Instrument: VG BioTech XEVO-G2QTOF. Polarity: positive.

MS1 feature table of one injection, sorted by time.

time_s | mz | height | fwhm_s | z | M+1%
252 | 158.967 | 4.7e2 | 3 | - | -
253 | 317.063 | 7.1e2 | 1 | 2 | 21
253 | 659.300 | 4.6e2 | 1 | - | -
253 | 625.185 | 9.8e2 | 1 | - | -
253 | 633.135 | 7.0e2 | 1 | - | -
253 | 621.343 | 5.3e2 | 1 | - | -
253 | 608.294 | 7.0e2 | 2 | - | -
254 | 317.064 | 1.1e3 | 2 | - | -
254 | 435.163 | 5.0e2 | 1 | - | -
254 | 611.179 | 4.8e2 | 2 | - | -
254 | 111.019 | 4.7e2 | 2 | - | -
254 | 158.962 | 9.4e2 | 3 | - | -
254 | 479.123 | 7.4e2 | 2 | - | -
254 | 330.177 | 4.7e2 | 2 | - | -
254 | 325.110 | 7.4e2 | 2 | - | -
255 | 597.158 | 1.1e3 | 0 | - | -
255 | 611.169 | 6.8e2 | 2 | 1 | 51
256 | 158.962 | 1.3e3 | 7 | - | -
256 | 441.303 | 9.7e2 | 1 | - | -
256 | 303.051 | 4.6e2 | 1 | - | -
256 | 621.371 | 4.6e2 | 1 | - | -
256 | 603.357 | 7.8e2 | 1 | - | -
256 | 450.126 | 5.9e2 | 1 | - | -
256 | 608.291 | 1.4e3 | 3 | - | -
256 | 450.108 | 1.1e3 | 1 | 1 | 25
256 | 355.116 | 7.4e2 | 1 | - | -
256 | 373.221 | 5.8e2 | 3 | - | -
256 | 423.287 | 4.8e2 | 2 | - | -
256 | 695.302 | 4.6e2 | 1 | - | -
257 | 211.168 | 4.6e2 | 1 | - | -
257 | 450.115 | 9.2e2 | 1 | - | -
257 | 185.081 | 8.0e2 | 3 | - | -
257 | 139.076 | 6.8e2 | 2 | - | -
257 | 695.287 | 4.7e2 | 2 | - | -
257 | 610.306 | 6.9e2 | 1 | - | -
257 | 949.241 | 9.1e2 | 1 | - | -
257 | 593.299 | 7.0e2 | 2 | - | -
257 | 373.127 | 4.8e2 | 1 | - | -
257 | 197.119 | 7.9e2 | 3 | - | -
257 | 597.180 | 5.4e2 | 1 | - | -
257 | 167.071 | 4.9e2 | 2 | - | -
257 | 610.297 | 9.1e2 | 1 | - | -
257 | 191.144 | 4.9e2 | 0 | - | -
258 | 608.295 | 1.2e3 | 1 | - | -
258 | 236.144 | 1.1e3 | 4 | - | -
258 | 611.156 | 5.2e2 | 3 | - | -
258 | 371.193 | 4.9e2 | 1 | - | -
258 | 254.154 | 1.4e3 | 4 | - | -
258 | 583.221 | 1.4e3 | 2 | - | -
258 | 610.306 | 8.5e2 | 3 | - | -
259 | 949.254 | 6.8e2 | 1 | - | -
259 | 611.166 | 6.8e2 | 1 | - | -
259 | 610.298 | 7.9e2 | 2 | - | -
260 | 130.967 | 5.3e2 | 5 | - | -
260 | 169.976 | 4.6e2 | 2 | - | -
260 | 475.211 | 4.5e2 | 1 | 1 | 37
260 | 207.064 | 5.7e2 | 2 | - | -
261 | 404.187 | 8.0e2 | 2 | - | -
261 | 177.055 | 1.1e3 | 4 | - | -
261 | 141.091 | 4.7e2 | 4 | - | -
261 | 177.054 | 9.9e2 | 4 | - | -
261 | 583.217 | 5.0e2 | 2 | - | -
261 | 621.375 | 4.7e2 | 1 | - | -
261 | 567.227 | 7.6e2 | 2 | - | -
261 | 592.308 | 6.0e2 | 1 | - | -
261 | 151.075 | 4.9e2 | 3 | - | -
262 | 254.155 | 6.7e2 | 1 | - | -
262 | 475.216 | 6.1e2 | 1 | - | -
262 | 603.348 | 4.8e2 | 2 | 1 | 36
262 | 933.267 | 5.7e2 | 2 | - | -
262 | 987.481 | 4.5e2 | 1 | - | -
262 | 487.268 | 9.5e2 | 3 | - | -
262 | 187.097 | 6.3e2 | 3 | - | -
262 | 450.115 | 5.5e2 | 2 | - | -
262 | 469.257 | 1.4e3 | 3 | 1 | 37
262 | 137.096 | 1.0e3 | 3 | - | -
262 | 441.302 | 8.0e2 | 1 | - | -
262 | 416.264 | 5.1e2 | 2 | 1 | 39
262 | 192.147 | 1.2e3 | 3 | 1 | 21
262 | 210.157 | 5.8e2 | 1 | - | -
263 | 586.241 | 9.0e2 | 2 | - | -
263 | 405.131 | 1.2e3 | 3 | - | -
263 | 567.222 | 6.6e2 | 1 | - | -
263 | 409.162 | 5.0e2 | 3 | - | -
263 | 608.287 | 4.7e2 | 2 | - | -
264 | 610.310 | 4.7e2 | 1 | - | -
264 | 405.121 | 4.6e2 | 1 | - | -
264 | 158.962 | 1.2e3 | 24 | - | -
265 | 110.021 | 5.5e2 | 3 | - | -
265 | 435.159 | 6.7e2 | 2 | - | -
266 | 213.185 | 4.6e2 | 2 | - | -
266 | 371.206 | 1.0e3 | 4 | - | -
266 | 210.157 | 7.0e2 | 3 | - | -
266 | 213.181 | 4.7e2 | 1 | - | -
266 | 595.175 | 5.9e2 | 1 | - | -
266 | 287.059 | 6.8e2 | 1 | - | -
267 | 595.168 | 6.1e2 | 1 | - | -
267 | 606.276 | 6.6e2 | 2 | - | -
267 | 934.271 | 9.1e2 | 2 | - | -
267 | 608.297 | 5.4e2 | 1 | - | -
267 | 251.128 | 4.6e2 | 1 | - | -
267 | 130.966 | 4.6e2 | 3 | - | -
267 | 549.218 | 9.0e2 | 3 | 1 | 30
268 | 287.059 | 5.4e2 | 1 | - | -
268 | 409.163 | 5.4e2 | 4 | - | -
268 | 549.208 | 7.4e2 | 2 | - | -
268 | 175.148 | 5.3e2 | 1 | - | -
268 | 933.258 | 9.7e2 | 1 | - | -
268 | 459.299 | 4.9e2 | 2 | - | -
269 | 583.232 | 4.8e2 | 2 | - | -
269 | 711.271 | 1.2e3 | 1 | - | -
269 | 193.160 | 7.7e2 | 1 | - | -
269 | 137.096 | 7.6e2 | 3 | - | -
269 | 365.145 | 6.1e2 | 2 | - | -
269 | 193.156 | 6.3e2 | 1 | - | -
269 | 365.137 | 6.0e2 | 2 | - | -
269 | 416.268 | 5.5e2 | 1 | - | -
270 | 111.017 | 5.4e2 | 1 | - | -
270 | 583.223 | 6.2e2 | 3 | - | -
270 | 593.296 | 9.1e2 | 3 | - | -
270 | 209.155 | 1.1e3 | 2 | - | -
270 | 595.165 | 7.0e2 | 2 | 1 | 34
270 | 594.296 | 7.6e2 | 2 | - | -
270 | 787.207 | 6.3e2 | 2 | - | -
271 | 594.308 | 1.2e3 | 3 | 1 | 37
271 | 610.303 | 7.7e2 | 2 | - | -
271 | 787.220 | 5.7e2 | 1 | - | -
271 | 381.136 | 8.8e2 | 2 | - | -
271 | 590.281 | 9.4e2 | 1 | - | -
271 | 381.133 | 6.1e2 | 1 | - | -
271 | 194.164 | 6.1e2 | 1 | - | -
271 | 411.181 | 1.3e3 | 1 | - | -
271 | 233.118 | 9.2e2 | 3 | - | -
271 | 569.245 | 4.8e2 | 1 | - | -
271 | 119.086 | 1.4e3 | 2 | - | -
272 | 594.317 | 1.1e3 | 2 | - | -
272 | 303.053 | 5.5e2 | 3 | - | -
272 | 287.058 | 5.2e2 | 1 | - | -
272 | 374.226 | 1.3e3 | 2 | - | -
272 | 411.176 | 9.6e2 | 1 | 1 | 27
272 | 449.110 | 6.6e2 | 2 | - | -
272 | 578.310 | 5.5e2 | 1 | - | -
272 | 567.221 | 6.7e2 | 1 | 1 | 43
272 | 593.317 | 5.2e2 | 1 | - | -
272 | 577.312 | 7.5e2 | 1 | - | -
272 | 590.279 | 6.2e2 | 3 | - | -
273 | 109.103 | 7.1e2 | 3 | - | -
273 | 251.131 | 5.6e2 | 1 | - | -
273 | 551.224 | 1.2e3 | 1 | - | -
273 | 569.233 | 5.4e2 | 1 | - | -
273 | 158.001 | 5.3e2 | 2 | - | -
273 | 608.290 | 5.3e2 | 1 | - | -
273 | 739.351 | 7.9e2 | 1 | - | -
273 | 365.144 | 5.8e2 | 2 | - | -
273 | 569.243 | 7.0e2 | 2 | - | -
273 | 755.341 | 4.7e2 | 3 | - | -
274 | 574.283 | 1.1e3 | 1 | - | -
274 | 713.278 | 5.0e2 | 1 | - | -
274 | 158.004 | 4.9e2 | 1 | - | -
274 | 576.306 | 9.8e2 | 1 | 1 | 40
274 | 626.292 | 5.9e2 | 3 | - | -
274 | 177.055 | 6.2e2 | 3 | - | -
274 | 551.227 | 1.3e3 | 1 | 1 | 19
274 | 567.230 | 9.2e2 | 3 | - | -
274 | 177.051 | 5.2e2 | 1 | - | -
274 | 287.054 | 5.1e2 | 4 | - | -
274 | 608.308 | 4.9e2 | 0 | - | -
274 | 755.353 | 4.7e2 | 1 | - | -
275 | 574.287 | 1.4e3 | 3 | - | -
275 | 167.071 | 9.8e2 | 3 | - | -
275 | 443.321 | 6.9e2 | 1 | - | -
275 | 607.287 | 4.6e2 | 2 | - | -
276 | 583.229 | 1.2e3 | 1 | - | -
276 | 593.294 | 1.2e3 | 1 | - | -
276 | 339.109 | 4.8e2 | 3 | - | -
276 | 185.081 | 4.6e2 | 1 | - | -
276 | 551.228 | 5.7e2 | 1 | - | -
276 | 547.203 | 1.4e3 | 4 | 1 | 45
276 | 111.020 | 8.4e2 | 4 | - | -
277 | 451.247 | 8.0e2 | 3 | 1 | 23
277 | 753.331 | 6.5e2 | 2 | 1 | 59
277 | 158.005 | 5.7e2 | 2 | - | -
277 | 606.279 | 8.7e2 | 2 | - | -
277 | 283.171 | 6.9e2 | 1 | - | -
277 | 125.059 | 4.9e2 | 3 | - | -
277 | 404.189 | 1.3e3 | 3 | - | -
277 | 277.634 | 1.0e3 | 2 | - | -
277 | 286.639 | 1.3e3 | 3 | 1 | 18
277 | 567.232 | 5.3e2 | 1 | - | -
278 | 593.288 | 1.2e3 | 1 | - | -
278 | 573.270 | 5.1e2 | 0 | - | -
278 | 423.253 | 6.8e2 | 1 | 1 | 39
278 | 287.140 | 5.0e2 | 3 | - | -
278 | 158.002 | 4.8e2 | 3 | - | -
278 | 594.297 | 4.7e2 | 1 | - | -
278 | 423.105 | 5.5e2 | 1 | - | -
278 | 547.190 | 4.6e2 | 1 | - | -
279 | 572.270 | 1.4e3 | 3 | - | -
279 | 594.317 | 7.4e2 | 1 | - | -
279 | 329.252 | 6.2e2 | 2 | - | -
279 | 443.308 | 5.0e2 | 1 | - | -
279 | 443.322 | 6.4e2 | 2 | - | -
279 | 785.435 | 7.9e2 | 2 | - | -
279 | 130.969 | 5.8e2 | 1 | - | -
279 | 425.306 | 8.8e2 | 2 | - | -
279 | 423.250 | 5.0e2 | 1 | - | -
279 | 611.285 | 4.6e2 | 1 | - | -
279 | 594.307 | 1.0e3 | 1 | - | -
279 | 119.086 | 6.0e2 | 3 | - | -
279 | 947.482 | 7.0e2 | 1 | 1 | 53
279 | 397.133 | 6.2e2 | 2 | - | -
279 | 567.208 | 4.9e2 | 1 | - | -
279 | 112.019 | 4.8e2 | 3 | - | -
279 | 407.291 | 5.6e2 | 2 | - | -
279 | 443.315 | 5.5e2 | 2 | - | -
280 | 576.302 | 9.0e2 | 3 | - | -
280 | 785.420 | 6.0e2 | 1 | - | -
280 | 209.154 | 5.2e2 | 1 | - | -
280 | 605.373 | 5.0e2 | 2 | - | -
280 | 565.215 | 4.5e2 | 3 | - | -
280 | 311.240 | 4.7e2 | 1 | - | -
280 | 567.228 | 1.2e3 | 2 | - | -
280 | 345.242 | 5.6e2 | 3 | - | -
280 | 423.291 | 5.5e2 | 3 | - | -
280 | 405.278 | 4.7e2 | 3 | - | -
281 | 533.217 | 1.2e3 | 1 | - | -
281 | 591.291 | 7.3e2 | 1 | - | -
281 | 453.260 | 4.9e2 | 1 | - | -
281 | 253.145 | 4.6e2 | 3 | - | -
281 | 441.300 | 8.8e2 | 2 | - | -
281 | 327.235 | 5.6e2 | 3 | - | -
282 | 143.071 | 9.4e2 | 3 | - | -
282 | 425.269 | 5.9e2 | 3 | - | -
283 | 435.255 | 9.2e2 | 4 | 1 | 37
283 | 469.261 | 4.9e2 | 3 | - | -
283 | 408.253 | 4.6e2 | 4 | - | -
283 | 365.142 | 1.4e3 | 3 | - | -
283 | 409.170 | 8.2e2 | 3 | - | -
283 | 327.227 | 5.8e2 | 2 | - | -
283 | 239.179 | 5.4e2 | 1 | - | -
283 | 125.097 | 4.8e2 | 3 | - | -
283 | 567.232 | 9.6e2 | 1 | - | -
283 | 408.268 | 6.6e2 | 3 | - | -
283 | 720.339 | 5.5e2 | 1 | - | -
283 | 471.275 | 5.2e2 | 2 | 1 | 34
283 | 592.294 | 5.0e2 | 2 | - | -
283 | 351.158 | 5.3e2 | 3 | 2 | 24
283 | 267.174 | 5.2e2 | 1 | 1 | 28
283 | 569.247 | 7.9e2 | 3 | 1 | 32
283 | 267.170 | 6.0e2 | 1 | 1 | 25
283 | 568.235 | 4.6e2 | 1 | - | -
283 | 342.151 | 8.9e2 | 1 | - | -
283 | 608.282 | 8.4e2 | 3 | - | -
284 | 534.229 | 8.6e2 | 1 | - | -
284 | 533.211 | 6.7e2 | 1 | - | -
284 | 440.198 | 1.0e3 | 3 | 1 | 28
284 | 502.274 | 9.0e2 | 1 | - | -
284 | 502.254 | 5.6e2 | 1 | - | -
284 | 495.165 | 1.3e3 | 2 | - | -
284 | 407.265 | 8.2e2 | 1 | - | -
284 | 719.333 | 8.3e2 | 1 | - | -
284 | 137.096 | 6.2e2 | 1 | - | -
284 | 110.020 | 4.6e2 | 1 | - | -
284 | 440.204 | 9.5e2 | 1 | - | -
285 | 502.265 | 1.1e3 | 2 | - | -
285 | 403.176 | 6.0e2 | 1 | - | -
285 | 422.193 | 5.8e2 | 1 | - | -
285 | 365.149 | 4.7e2 | 1 | - | -
285 | 455.271 | 1.1e3 | 1 | - | -
285 | 783.388 | 5.6e2 | 1 | 1 | 55
285 | 783.401 | 5.8e2 | 1 | 1 | 53
285 | 421.201 | 5.6e2 | 1 | - | -
285 | 407.278 | 5.0e2 | 1 | - | -
285 | 455.264 | 9.9e2 | 2 | - | -
285 | 753.350 | 4.8e2 | 1 | - | -
286 | 187.099 | 9.4e2 | 1 | - | -
286 | 440.203 | 8.3e2 | 1 | - | -
286 | 422.188 | 6.5e2 | 1 | - | -
286 | 765.370 | 5.7e2 | 1 | 1 | 31
286 | 127.039 | 5.1e2 | 1 | - | -
286 | 549.220 | 4.8e2 | 2 | - | -
286 | 723.359 | 4.8e2 | 1 | - | -
286 | 426.311 | 4.7e2 | 1 | - | -
286 | 783.387 | 1.1e3 | 1 | 1 | 51
286 | 425.307 | 7.3e2 | 2 | - | -
286 | 407.296 | 6.3e2 | 1 | - | -
286 | 177.056 | 1.1e3 | 5 | - | -
286 | 610.288 | 5.1e2 | 1 | - | -
286 | 1151.552 | 8.7e2 | 2 | 1 | 48
286 | 1173.516 | 6.0e2 | 1 | - | -
286 | 592.292 | 1.0e3 | 3 | 1 | 38
287 | 329.248 | 8.0e2 | 3 | 1 | 29
287 | 425.270 | 7.1e2 | 2 | - | -
287 | 551.249 | 4.9e2 | 1 | - | -
287 | 111.021 | 4.6e2 | 2 | - | -
287 | 435.255 | 9.4e2 | 3 | 1 | 30
287 | 407.258 | 7.0e2 | 1 | - | -
287 | 1174.503 | 6.2e2 | 1 | 1 | 56
287 | 488.274 | 5.5e2 | 1 | - | -
287 | 239.182 | 5.4e2 | 2 | - | -
287 | 311.240 | 5.0e2 | 1 | - | -
287 | 454.267 | 1.1e3 | 2 | - | -
287 | 1173.484 | 8.9e2 | 1 | - | -
287 | 753.325 | 4.9e2 | 2 | - | -
287 | 489.279 | 1.3e3 | 2 | - | -
287 | 151.075 | 1.1e3 | 3 | - | -
287 | 141.091 | 6.7e2 | 3 | - | -
287 | 1093.535 | 6.4e2 | 1 | - | -
287 | 205.071 | 6.1e2 | 3 | - | -
287 | 443.313 | 4.8e2 | 3 | - | -
287 | 187.097 | 1.4e3 | 2 | - | -
287 | 487.271 | 1.2e3 | 3 | - | -
287 | 459.308 | 1.2e3 | 2 | - | -
287 | 123.081 | 5.9e2 | 3 | - | -
288 | 551.236 | 9.8e2 | 2 | - | -
288 | 170.090 | 8.1e2 | 4 | - | -
288 | 459.275 | 5.9e2 | 1 | - | -
288 | 1225.621 | 5.8e2 | 1 | 1 | 67
288 | 590.278 | 6.9e2 | 1 | 1 | 28
288 | 255.208 | 6.8e2 | 1 | - | -
288 | 313.255 | 4.9e2 | 1 | - | -
288 | 423.291 | 9.2e2 | 3 | - | -
288 | 170.093 | 5.4e2 | 0 | - | -
288 | 423.285 | 1.0e3 | 1 | - | -
288 | 624.266 | 8.1e2 | 1 | - | -
288 | 187.060 | 5.2e2 | 3 | - | -
288 | 425.262 | 5.0e2 | 2 | - | -
288 | 487.262 | 6.0e2 | 1 | - | -
288 | 625.293 | 5.7e2 | 1 | - | -
288 | 299.166 | 5.0e2 | 1 | 1 | 34
288 | 111.018 | 4.7e2 | 1 | - | -
289 | 209.150 | 7.3e2 | 1 | - | -
289 | 205.070 | 4.9e2 | 3 | - | -
289 | 299.160 | 5.2e2 | 1 | - | -
289 | 469.255 | 4.8e2 | 1 | - | -
289 | 457.212 | 9.9e2 | 1 | - | -
289 | 395.328 | 6.7e2 | 1 | - | -
289 | 737.349 | 5.4e2 | 2 | - | -
289 | 177.052 | 6.8e2 | 1 | - | -
290 | 299.168 | 7.2e2 | 1 | - | -
290 | 381.139 | 4.9e2 | 1 | 1 | 35
290 | 607.287 | 6.9e2 | 1 | - | -
290 | 625.291 | 9.6e2 | 1 | - | -
290 | 567.231 | 8.1e2 | 2 | 1 | 34
290 | 405.277 | 9.3e2 | 1 | - | -
290 | 607.270 | 7.3e2 | 2 | - | -
291 | 345.243 | 7.3e2 | 2 | - | -
291 | 610.313 | 7.0e2 | 1 | - | -
291 | 551.217 | 5.9e2 | 1 | - | -
291 | 549.209 | 5.5e2 | 2 | - | -
291 | 423.290 | 1.3e3 | 2 | 1 | 31
291 | 327.232 | 1.1e3 | 2 | - | -
291 | 209.155 | 9.1e2 | 4 | - | -
291 | 442.302 | 6.2e2 | 4 | - | -
291 | 570.241 | 4.5e2 | 1 | - | -
291 | 421.188 | 7.2e2 | 2 | - | -
291 | 405.293 | 4.8e2 | 1 | - | -
291 | 739.341 | 6.5e2 | 3 | - | -
291 | 621.362 | 5.7e2 | 1 | - | -
291 | 458.206 | 5.3e2 | 1 | - | -
291 | 504.294 | 6.8e2 | 1 | - | -
292 | 551.235 | 1.0e3 | 1 | - | -
292 | 133.102 | 7.9e2 | 3 | - | -
292 | 405.284 | 7.5e2 | 1 | - | -
292 | 537.254 | 5.9e2 | 1 | - | -
292 | 1068.507 | 5.4e2 | 2 | - | -
292 | 505.281 | 5.5e2 | 1 | - | -
292 | 611.307 | 4.7e2 | 1 | - | -
292 | 499.189 | 4.6e2 | 1 | - | -
292 | 606.275 | 1.3e3 | 1 | - | -
292 | 513.145 | 4.7e2 | 1 | - | -
292 | 176.153 | 6.8e2 | 1 | - | -
292 | 136.122 | 6.6e2 | 2 | - | -
292 | 512.135 | 6.5e2 | 2 | - | -
292 | 505.290 | 6.4e2 | 3 | - | -
292 | 610.316 | 5.7e2 | 1 | - | -
292 | 1068.539 | 5.2e2 | 1 | - | -
292 | 610.290 | 6.2e2 | 1 | 1 | 40
292 | 481.207 | 5.3e2 | 2 | - | -
292 | 955.374 | 5.2e2 | 1 | - | -
293 | 423.199 | 1.4e3 | 1 | 1 | 26
293 | 624.276 | 6.0e2 | 1 | - | -
293 | 231.052 | 5.3e2 | 2 | - | -
293 | 498.178 | 1.0e3 | 1 | - | -
293 | 441.294 | 7.7e2 | 1 | - | -
293 | 606.265 | 7.2e2 | 1 | - | -
293 | 109.102 | 1.4e3 | 3 | - | -
293 | 739.354 | 4.6e2 | 2 | 1 | 33
293 | 423.205 | 1.3e3 | 1 | - | -
293 | 441.210 | 9.6e2 | 2 | - | -
293 | 610.304 | 7.6e2 | 1 | - | -
293 | 810.347 | 4.9e2 | 1 | - | -
293 | 169.089 | 7.5e2 | 1 | - | -
293 | 505.281 | 6.9e2 | 2 | - | -
293 | 918.455 | 6.4e2 | 2 | - | -
294 | 594.301 | 5.7e2 | 2 | - | -
294 | 590.282 | 1.3e3 | 2 | - | -
294 | 405.276 | 5.9e2 | 1 | - | -
294 | 191.147 | 4.5e2 | 1 | - | -
294 | 609.292 | 6.7e2 | 2 | - | -
